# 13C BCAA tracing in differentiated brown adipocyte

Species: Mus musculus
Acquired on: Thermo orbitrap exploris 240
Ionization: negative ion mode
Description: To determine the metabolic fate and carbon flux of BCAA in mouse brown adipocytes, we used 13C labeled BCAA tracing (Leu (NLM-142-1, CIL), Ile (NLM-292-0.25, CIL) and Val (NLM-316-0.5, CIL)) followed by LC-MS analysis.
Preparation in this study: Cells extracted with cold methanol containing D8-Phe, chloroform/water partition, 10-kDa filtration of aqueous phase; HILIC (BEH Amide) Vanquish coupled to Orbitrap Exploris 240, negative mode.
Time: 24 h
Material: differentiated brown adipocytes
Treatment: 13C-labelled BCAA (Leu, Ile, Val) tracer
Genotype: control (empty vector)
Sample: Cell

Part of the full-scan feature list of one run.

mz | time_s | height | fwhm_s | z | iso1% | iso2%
231.0623 | 427 | 1.0e6 | 3 | - | - | -
168.0278 | 428 | 6.8e5 | 4 | 1 | 10 | -
335.0793 | 428 | 4.6e5 | 4 | - | - | -
119.0350 | 428 | 4.5e5 | 10 | - | - | -
278.9815 | 428 | 4.2e5 | 4 | - | - | -
148.0506 | 428 | 3.4e5 | 3 | - | - | -
784.1500 | 428 | 3.1e5 | 4 | - | - | -
146.0489 | 428 | 2.8e5 | 3 | - | - | -
121.0885 | 428 | 2.6e5 | 32 | - | - | -
217.0466 | 428 | 2.5e5 | 3 | - | - | -
179.0382 | 428 | 1.5e5 | 14 | - | - | -
361.0067 | 428 | 1.3e5 | 7 | - | - | -
149.0559 | 429 | 8.5e5 | 3 | - | - | -
293.0992 | 429 | 4.7e5 | 3 | - | - | -
146.0496 | 429 | 4.6e5 | 3 | - | - | -
245.9712 | 429 | 4.5e5 | 3 | - | - | -
331.0551 | 429 | 3.9e5 | 3 | - | - | -
359.0443 | 429 | 3.8e5 | 3 | - | - | -
191.0197 | 429 | 3.3e5 | 8 | - | - | -
353.0364 | 429 | 2.7e5 | 3 | - | - | -
336.0510 | 429 | 2.5e5 | 4 | - | - | -
183.9707 | 429 | 2.4e5 | 3 | - | - | -
146.0410 | 429 | 1.9e5 | 3 | - | - | -
150.0593 | 429 | 1.8e5 | 3 | - | - | -
320.0113 | 429 | 1.7e5 | 3 | - | - | -
147.0431 | 429 | 1.6e5 | 3 | - | - | -
263.0798 | 429 | 1.5e5 | 3 | - | - | -
231.0236 | 429 | 1.4e5 | 4 | - | - | -
331.0448 | 429 | 1.4e5 | 8 | - | - | -
497.0936 | 429 | 7.1e5 | 4 | 1 | 27 | 24
136.9646 | 429 | 3.5e5 | 9 | - | - | -
305.0451 | 429 | 3.3e5 | 4 | 1 | 13 | -
98.0247 | 429 | 3.0e5 | 4 | - | - | -
451.1139 | 429 | 2.4e5 | 3 | - | - | -
519.0756 | 429 | 1.9e5 | 3 | - | - | -
367.0561 | 429 | 1.7e5 | 3 | - | - | -
243.0623 | 429 | 1.6e5 | 4 | - | - | -
513.0677 | 429 | 1.2e5 | 3 | - | - | -
331.0721 | 429 | 1.2e5 | 8 | - | - | -
666.1294 | 429 | 1.1e5 | 3 | - | - | -
290.1271 | 429 | 1.1e5 | 3 | - | - | -
160.0251 | 429 | 1.0e5 | 10 | - | - | -
475.1116 | 430 | 7.4e5 | 3 | 1 | 30 | 26
207.0511 | 430 | 4.3e5 | 3 | - | - | -
307.0749 | 430 | 3.2e5 | 4 | - | - | -
123.9021 | 430 | 2.8e5 | 5 | - | - | -
321.0877 | 430 | 2.0e5 | 5 | - | - | -
272.0890 | 430 | 1.9e5 | 3 | - | - | -
309.0399 | 430 | 1.7e5 | 3 | - | - | -
310.0792 | 430 | 1.6e5 | 4 | - | - | -
258.0733 | 430 | 1.3e5 | 4 | - | - | -
287.2082 | 430 | 7.6e4 | 4 | - | - | -
635.1426 | 431 | 1.1e6 | 3 | 1 | 31 | 23
235.9917 | 431 | 5.2e5 | 7 | 1 | 10 | 28
657.1247 | 431 | 3.7e5 | 3 | 1 | 38 | -
664.1178 | 431 | 3.0e5 | 3 | - | - | -
233.0475 | 431 | 2.7e5 | 3 | - | - | -
679.1062 | 431 | 1.7e5 | 3 | - | - | -
72.9930 | 431 | 1.5e5 | 6 | - | - | -
344.0318 | 431 | 1.5e5 | 4 | - | - | -
357.0119 | 431 | 1.1e5 | 3 | - | - | -
321.0639 | 431 | 1.0e5 | 5 | - | - | -
125.9004 | 431 | 9.9e4 | 6 | - | - | -
133.0103 | 432 | 6.6e5 | 4 | 1 | 12 | -
279.0350 | 432 | 2.0e5 | 6 | - | - | -
438.0823 | 432 | 1.8e5 | 5 | - | - | -
350.0399 | 432 | 1.7e5 | 3 | - | - | -
410.0613 | 432 | 1.4e5 | 3 | - | - | -
133.0047 | 432 | 1.2e5 | 3 | - | - | -
327.0018 | 432 | 1.1e5 | 7 | - | - | -
432.0433 | 432 | 7.8e4 | 3 | - | - | -
462.0799 | 433 | 5.2e5 | 3 | 1 | 28 | 11
484.0619 | 433 | 2.9e5 | 4 | 1 | 26 | 21
74.0247 | 433 | 2.7e5 | 48 | - | - | -
241.0119 | 433 | 1.9e5 | 3 | - | - | -
570.0759 | 433 | 1.5e5 | 3 | - | - | -
302.0496 | 433 | 1.5e5 | 3 | - | - | -
71.0138 | 434 | 5.0e5 | 6 | 1 | 9 | -
386.9689 | 434 | 3.4e5 | 3 | - | - | -
116.0071 | 434 | 3.2e5 | 6 | - | - | -
72.9931 | 434 | 2.7e5 | 5 | - | - | -
236.9992 | 434 | 2.6e5 | 8 | - | - | -
267.0358 | 434 | 2.5e5 | 3 | - | - | -
331.9480 | 434 | 2.3e5 | 5 | 1 | 22 | -
278.0320 | 434 | 1.9e5 | 3 | - | - | -
444.0369 | 434 | 1.6e5 | 3 | - | - | -
215.0172 | 434 | 1.3e5 | 3 | - | - | -
461.0959 | 434 | 1.3e5 | 5 | 1 | 35 | -
117.0104 | 434 | 1.1e5 | 6 | - | - | -
164.0716 | 434 | 1.0e5 | 84 | - | - | -
641.0906 | 434 | 1.0e5 | 18 | - | - | -
445.0210 | 434 | 9.4e4 | 3 | - | - | -
301.0655 | 434 | 9.0e4 | 6 | - | - | -
304.9920 | 434 | 8.9e4 | 3 | - | - | -
332.9819 | 434 | 8.2e4 | 3 | - | - | -
154.9963 | 434 | 7.8e4 | 5 | - | - | -
288.0338 | 435 | 9.9e5 | 4 | 1 | 16 | 5
314.9654 | 435 | 7.0e5 | 7 | - | - | -
310.0158 | 435 | 2.2e5 | 5 | - | - | -
313.9691 | 435 | 1.7e5 | 7 | - | - | -
